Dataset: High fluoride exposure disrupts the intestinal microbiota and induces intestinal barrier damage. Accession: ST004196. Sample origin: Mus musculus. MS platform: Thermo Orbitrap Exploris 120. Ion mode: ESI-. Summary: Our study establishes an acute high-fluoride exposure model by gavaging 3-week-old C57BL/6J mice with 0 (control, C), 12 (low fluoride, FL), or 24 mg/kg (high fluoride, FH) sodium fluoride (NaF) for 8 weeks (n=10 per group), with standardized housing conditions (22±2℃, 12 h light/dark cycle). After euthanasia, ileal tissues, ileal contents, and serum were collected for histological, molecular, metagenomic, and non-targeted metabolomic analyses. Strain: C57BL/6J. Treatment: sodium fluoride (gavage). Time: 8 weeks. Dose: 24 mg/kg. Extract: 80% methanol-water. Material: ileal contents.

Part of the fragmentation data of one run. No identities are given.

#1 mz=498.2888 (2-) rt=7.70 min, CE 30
118.944=0.006
146.938=0.138
162.933=0.015
190.928=0.097
218.868=0.044
236.879=0.031
262.858=0.035
280.868=0.061
352.852=0.022
498.287=1.000

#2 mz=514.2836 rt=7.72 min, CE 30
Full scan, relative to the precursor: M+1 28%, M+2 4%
514.080=0.007
514.282=1.000
514.442=0.007
514.483=0.007

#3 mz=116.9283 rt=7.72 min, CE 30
73.029=0.021
99.926=0.014
116.928=1.000

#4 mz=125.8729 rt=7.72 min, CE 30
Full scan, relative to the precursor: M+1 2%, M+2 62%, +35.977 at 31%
41.998=0.011
125.873=1.000

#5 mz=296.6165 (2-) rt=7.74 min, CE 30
96.960=0.031
135.902=0.006
205.836=0.007
249.934=0.005
296.616=1.000
496.270=0.031
497.279=0.008

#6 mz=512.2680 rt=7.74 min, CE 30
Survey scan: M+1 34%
56.920=0.041
107.060=0.007
146.938=0.017
173.926=0.030
190.928=0.035
307.750=0.007
332.236=0.007
355.092=0.008
466.991=0.007
512.268=1.000

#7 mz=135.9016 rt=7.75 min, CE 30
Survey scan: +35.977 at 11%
91.912=1.000
92.920=0.086
122.895=0.020
135.902=0.113

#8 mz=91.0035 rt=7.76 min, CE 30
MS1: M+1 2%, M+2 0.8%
44.998=1.000

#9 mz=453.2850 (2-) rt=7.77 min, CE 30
145.931=0.028
175.411=0.013
217.861=0.218
219.876=0.032
227.549=0.014
235.871=0.036
242.962=0.013
263.865=0.188
281.144=0.011
297.772=0.018
307.855=0.043
381.103=0.020
407.279=1.000
408.283=0.027
453.284=0.022

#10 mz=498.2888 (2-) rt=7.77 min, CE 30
118.944=0.006
146.938=0.178
162.933=0.018
174.879=0.006
190.928=0.135
218.868=0.055
236.878=0.038
262.858=0.054
280.868=0.068
352.852=0.026
498.287=1.000

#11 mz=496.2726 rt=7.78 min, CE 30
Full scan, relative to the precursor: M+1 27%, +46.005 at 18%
73.035=0.006
87.111=0.008
102.949=0.008
144.943=0.020
146.939=0.032
188.933=0.014
190.928=0.020
216.874=0.013
218.869=0.023
260.861=0.017
262.858=0.013
496.272=1.000

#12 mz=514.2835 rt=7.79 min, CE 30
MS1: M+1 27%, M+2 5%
514.080=0.007
514.282=1.000
514.443=0.006
514.482=0.007

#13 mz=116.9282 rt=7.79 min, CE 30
73.029=0.026
99.926=0.014
116.928=1.000

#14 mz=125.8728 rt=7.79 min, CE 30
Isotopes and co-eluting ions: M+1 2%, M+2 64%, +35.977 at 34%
41.014=0.009
41.998=0.014
125.873=1.000

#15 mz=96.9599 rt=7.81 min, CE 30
42.884=0.011
43.212=0.010
75.687=0.010
78.959=0.065
96.960=1.000

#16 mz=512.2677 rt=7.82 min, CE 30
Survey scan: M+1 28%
56.916=0.009
56.920=0.042
146.938=0.007
173.927=0.011
190.928=0.015
512.267=1.000

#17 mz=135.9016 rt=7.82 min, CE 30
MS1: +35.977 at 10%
41.915=0.013
85.088=0.014
91.912=1.000
92.904=0.018
92.920=0.087
131.155=0.015
135.902=0.110

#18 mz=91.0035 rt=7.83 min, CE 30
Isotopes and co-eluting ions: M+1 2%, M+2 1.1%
44.998=1.000

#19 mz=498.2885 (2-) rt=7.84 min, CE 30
118.943=0.009
146.938=0.175
162.933=0.019
190.928=0.128
218.868=0.061
236.879=0.032
262.857=0.054
280.868=0.074
352.852=0.029
498.287=1.000

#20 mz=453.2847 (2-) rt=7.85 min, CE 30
98.463=0.012
145.931=0.012
217.860=0.121
219.876=0.025
235.871=0.020
263.866=0.102
297.772=0.029
307.857=0.021
362.246=0.012
381.104=0.015
407.279=1.000
408.282=0.032
425.288=0.012

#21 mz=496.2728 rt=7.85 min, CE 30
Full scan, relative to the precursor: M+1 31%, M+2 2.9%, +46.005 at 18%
73.931=0.010
76.027=0.009
144.943=0.025
146.938=0.035
190.929=0.025
216.873=0.020
218.868=0.026
260.863=0.019
262.859=0.020
308.809=0.015
496.272=1.000

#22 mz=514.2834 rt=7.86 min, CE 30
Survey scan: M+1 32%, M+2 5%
514.081=0.006
514.282=1.000
514.443=0.006
514.484=0.007

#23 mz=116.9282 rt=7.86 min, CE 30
73.029=0.029
99.926=0.014
116.928=1.000

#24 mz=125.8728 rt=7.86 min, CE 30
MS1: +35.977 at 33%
41.998=0.012
125.873=1.000

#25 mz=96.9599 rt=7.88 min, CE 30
78.959=0.052
89.978=0.008
96.960=1.000

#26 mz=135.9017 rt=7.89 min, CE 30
90.904=0.019
91.912=1.000
92.920=0.077
122.895=0.016
135.903=0.110

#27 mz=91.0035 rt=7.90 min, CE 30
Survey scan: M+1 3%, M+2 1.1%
44.998=1.000

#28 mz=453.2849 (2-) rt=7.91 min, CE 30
145.930=0.016
217.860=0.074
219.876=0.016
235.871=0.049
263.865=0.083
297.772=0.025
307.856=0.016
407.279=1.000
408.282=0.033
425.289=0.013

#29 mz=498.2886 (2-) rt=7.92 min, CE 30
118.944=0.009
146.938=0.153
153.432=0.006
162.933=0.015
190.928=0.106
218.868=0.065
224.260=0.006
236.879=0.018
262.858=0.083
280.868=0.037
352.853=0.025
371.568=0.006
498.287=1.000

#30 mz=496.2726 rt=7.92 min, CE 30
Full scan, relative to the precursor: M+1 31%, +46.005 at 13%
83.016=0.009
144.943=0.014
146.939=0.032
188.933=0.012
190.928=0.019
216.872=0.019
218.868=0.021
260.864=0.012
262.856=0.015
280.867=0.009
297.910=0.007
308.805=0.013
496.273=1.000

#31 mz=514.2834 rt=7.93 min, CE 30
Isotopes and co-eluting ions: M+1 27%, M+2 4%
513.273=0.006
514.080=0.007
514.282=1.000
514.443=0.007
514.482=0.008

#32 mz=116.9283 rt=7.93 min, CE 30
73.029=0.037
99.926=0.012
116.928=1.000

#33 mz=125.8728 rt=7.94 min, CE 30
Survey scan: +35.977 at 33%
46.065=0.009
53.036=0.009
62.968=0.008
76.002=0.008
125.873=1.000

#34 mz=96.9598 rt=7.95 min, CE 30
78.959=0.062
96.960=1.000

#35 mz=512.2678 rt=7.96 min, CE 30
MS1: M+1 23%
56.920=0.038
60.900=0.006
130.117=0.006
173.927=0.005
190.927=0.006
275.242=0.006
512.268=1.000

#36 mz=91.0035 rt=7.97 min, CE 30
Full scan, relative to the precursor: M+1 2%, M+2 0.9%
44.998=1.000

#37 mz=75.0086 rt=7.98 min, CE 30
72.993=0.013
75.009=1.000

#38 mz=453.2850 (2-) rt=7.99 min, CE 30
145.930=0.017
217.860=0.072
219.875=0.014
235.871=0.042
263.865=0.079
297.772=0.029
307.856=0.018
381.104=0.017
407.279=1.000
408.282=0.034

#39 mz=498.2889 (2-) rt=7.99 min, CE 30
138.753=0.007
146.938=0.129
162.529=0.006
162.934=0.011
189.233=0.006
190.928=0.106
193.275=0.006
218.867=0.057
229.878=0.007
236.880=0.014
262.857=0.075
280.869=0.031
318.026=0.007
352.854=0.025
482.052=0.007
498.288=1.000
678.825=0.007

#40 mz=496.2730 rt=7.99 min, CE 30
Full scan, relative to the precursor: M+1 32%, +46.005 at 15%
100.981=0.012
146.938=0.032
190.930=0.014
218.869=0.020
280.865=0.015
318.798=0.013
353.196=0.011
411.837=0.010
496.272=1.000

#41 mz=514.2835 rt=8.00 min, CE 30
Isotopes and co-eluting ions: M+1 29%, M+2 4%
57.144=0.042
514.282=1.000
